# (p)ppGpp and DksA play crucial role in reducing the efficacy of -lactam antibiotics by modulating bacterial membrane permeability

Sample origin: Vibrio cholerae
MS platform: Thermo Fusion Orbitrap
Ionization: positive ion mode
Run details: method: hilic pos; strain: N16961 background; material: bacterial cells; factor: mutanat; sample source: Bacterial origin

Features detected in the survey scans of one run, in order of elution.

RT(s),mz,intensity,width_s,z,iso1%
127,246.097,7.8e3,23,-,-
127,455.520,7.7e3,58,-,-
127,403.515,7.6e3,60,-,-
127,560.048,7.5e3,49,-,-
127,738.448,7.5e3,30,-,-
127,518.819,6.8e3,25,-,-
127,457.517,6.5e3,14,-,-
127,725.030,6.5e3,25,-,-
127,795.568,5.5e3,12,-,-
128,650.898,1.5e4,18,-,-
128,244.227,1.4e4,16,-,-
128,519.987,1.0e4,60,-,-
128,375.017,8.0e3,51,-,-
128,216.159,6.8e3,37,-,-
128,719.538,6.1e3,58,-,-
128,684.569,5.8e3,16,-,-
128,309.971,5.5e3,44,-,-
128,986.071,5.4e3,40,-,-
130,884.538,3.1e4,67,1,80
130,721.534,1.9e4,69,-,-
130,720.536,1.2e4,67,-,-
130,426.262,1.0e4,18,-,-
130,713.298,4.5e3,19,-,-
130,445.120,4.3e3,16,-,-
132,432.238,6.5e4,7,-,-
132,415.212,3.6e4,7,-,-
132,736.990,1.9e4,55,-,-
132,174.185,1.5e4,12,-,-
132,192.175,1.1e4,12,-,-
132,484.019,1.1e4,28,-,-
132,429.019,9.5e3,62,-,-
132,678.997,8.8e3,71,-,-
132,483.020,8.6e3,63,-,-
132,290.003,8.2e3,46,-,-
132,415.977,7.4e3,41,-,-
132,252.109,7.3e3,16,-,-
132,708.033,6.6e3,32,-,-
132,673.412,6.5e3,12,-,-
132,706.059,6.3e3,32,-,-
132,343.006,5.8e3,60,-,-
